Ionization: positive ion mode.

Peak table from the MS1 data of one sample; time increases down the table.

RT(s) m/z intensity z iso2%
978 630.199 1.1e2 - -
978 554.457 1.1e2 - -
978 514.421 8.7e1 - -
978 642.222 8.0e1 - -
978 446.349 7.8e1 - -
978 415.311 7.1e1 - -
978 643.219 6.8e1 - -
978 371.104 6.7e1 - -
978 460.383 6.0e1 - -
978 610.192 4.3e1 - -
978 769.645 3.5e1 - -
979 620.595 1.6e2 - -
979 664.649 9.4e1 - -
979 500.414 7.3e1 - -
979 611.185 3.4e1 - -
979 492.443 1.3e2 - -
979 626.547 1.1e2 - -
979 525.421 9.2e1 - -
979 422.371 7.7e1 - -
979 431.335 5.9e1 - -
979 405.325 4.9e1 - -
979 412.377 4.6e1 - -
980 697.449 1.5e2 - -
980 613.518 1.5e2 - -
980 583.501 1.4e2 - -
980 437.378 1.4e2 - -
980 569.490 1.3e2 - -
980 670.585 1.2e2 - -
980 470.457 6.4e1 - -
980 352.308 5.1e1 - -
980 402.299 5.0e1 - -
980 621.412 4.0e1 - -
980 630.550 1.7e2 - -
980 498.403 1.4e2 - -
980 602.556 1.3e2 - -
980 567.468 1.2e2 - -
980 568.476 9.3e1 - -
980 484.486 6.3e1 - -
980 767.631 4.7e1 - -
980 719.439 4.7e1 - -
980 402.294 4.6e1 - -
980 774.595 4.2e1 - -
981 515.432 1.7e2 - -
981 627.535 1.3e2 - -
981 714.596 1.0e2 - -
981 554.569 9.9e1 - -
981 488.400 8.5e1 - -
981 667.563 8.5e1 - -
981 666.581 7.5e1 - -
981 726.636 7.1e1 - -
981 394.342 6.8e1 - -
981 291.255 6.7e1 - -
981 426.397 6.3e1 - -
981 381.330 5.5e1 - -
981 368.312 5.4e1 - -
981 143.963 4.2e1 - -
981 382.332 4.0e1 - -
981 195.125 3.7e1 - -
981 251.188 3.1e1 - -
981 656.572 1.2e2 - -
981 685.575 1.1e2 - -
981 466.422 1.0e2 - -
981 464.410 1.0e2 - -
981 696.601 7.1e1 - -
981 354.292 6.3e1 - -
982 447.367 1.7e2 - -
982 410.355 1.5e2 - -
982 597.522 1.5e2 - -
982 439.398 1.1e2 - -
982 636.635 1.1e2 - -
982 540.544 9.6e1 - -
982 457.357 9.2e1 - -
982 711.617 7.2e1 - -
982 732.585 6.2e1 - -
982 387.273 4.4e1 - -
982 620.582 1.7e2 - -
982 494.450 1.4e2 - -
982 425.378 1.2e2 - -
982 497.474 1.1e2 - -
982 673.582 1.1e2 - -
982 695.586 7.1e1 - -
982 365.292 7.0e1 - -
982 969.685 7.0e1 - -
983 537.503 1.7e2 - -
983 449.387 1.4e2 - -
983 656.560 1.4e2 - -
983 582.584 1.3e2 - -
983 657.555 1.2e2 - -
983 747.590 5.7e1 - -
983 103.959 4.8e1 - -
983 395.336 3.8e1 - -
983 596.562 1.7e2 - -
983 441.377 1.5e2 - -
983 647.567 1.3e2 - -
983 671.569 9.6e1 - -
983 925.663 9.5e1 1 -
983 146.984 8.1e1 - -
983 102.092 5.4e1 - -
983 934.727 4.8e1 - -
984 592.575 1.7e2 - -
984 335.282 1.2e2 - -
984 683.575 9.4e1 - -
984 417.316 6.0e1 - -
984 724.624 5.5e1 - -
984 472.379 5.0e1 - -
984 745.610 4.9e1 - -
984 141.000 3.2e1 - -
984 485.390 1.7e2 - -
984 613.513 1.5e2 - -
984 421.353 1.0e2 - -
984 516.445 9.4e1 - -
984 921.714 8.5e1 1 -
984 582.484 7.8e1 - -
984 512.523 6.8e1 - -
984 355.297 6.4e1 - -
985 588.538 1.4e2 - -
985 466.412 1.2e2 - -
985 698.610 1.1e2 - -
985 502.426 9.4e1 - -
985 677.607 9.1e1 - -
985 554.462 9.0e1 - -
985 471.365 8.1e1 - -
985 486.402 6.9e1 - -
985 897.610 5.5e1 - -
985 369.319 4.6e1 - -
985 556.459 1.7e2 - -
985 590.544 1.6e2 - -
985 606.592 1.6e2 - -
985 881.638 1.3e2 1 -
985 703.578 1.2e2 - -
985 726.634 7.3e1 - -
985 711.607 7.1e1 - -
985 407.336 6.2e1 - -
985 470.463 5.6e1 - -
986 534.493 1.4e2 - -
986 367.310 9.2e1 - -
986 273.169 7.8e1 - -
986 757.632 5.9e1 - -
986 791.601 4.1e1 - -
986 685.555 1.6e2 - -
986 422.372 8.7e1 - -
986 709.607 6.8e1 - -
986 891.708 3.9e1 - -
987 602.540 1.6e2 - -
987 586.491 1.5e2 - -
987 546.484 1.4e2 - -
987 453.404 1.4e2 - -
987 518.457 1.3e2 - -
987 483.464 1.0e2 - -
987 462.394 9.0e1 - -
987 516.437 8.8e1 - -
987 740.632 6.8e1 - -
987 621.559 1.4e2 - -
987 584.505 1.4e2 - -
987 568.580 1.1e2 - -
987 660.528 8.9e1 - -
987 488.401 8.0e1 - -
987 415.307 7.7e1 - -
988 560.496 1.4e2 - -
988 551.529 1.4e2 - -
988 438.387 1.4e2 - -
988 565.539 1.4e2 - -
988 639.563 1.1e2 - -
988 450.398 1.1e2 - -
988 790.615 8.9e1 - -
988 846.667 7.5e1 - -
988 389.289 7.0e1 - -
988 338.341 4.5e1 - -
988 455.402 1.5e2 - -
988 632.577 1.5e2 - -
988 634.594 1.5e2 - -
988 335.284 1.2e2 - -
988 803.636 4.6e1 - -
989 396.338 1.4e2 - -
989 793.578 1.4e2 - -
989 391.301 1.3e2 - -
989 596.517 9.9e1 - -
989 436.382 9.4e1 - -
989 443.345 8.8e1 - -
989 664.669 7.6e1 - -
989 444.342 5.0e1 - -
989 359.246 3.5e1 - -
989 541.455 1.6e2 - -
989 335.279 1.3e2 - -
989 649.581 1.3e2 - -
989 746.580 1.2e2 - -
989 464.415 1.0e2 - -
989 608.521 7.8e1 - -
989 652.562 7.5e1 - -
989 409.355 7.4e1 - -
989 102.089 7.2e1 - -
989 397.345 7.0e1 - -
989 354.293 6.2e1 - -
989 426.402 5.8e1 - -
989 405.322 5.7e1 - -
989 775.635 4.8e1 - -
990 658.530 1.7e2 - -
990 534.484 1.6e2 - -
990 685.544 1.5e2 - -
990 673.582 1.1e2 - -
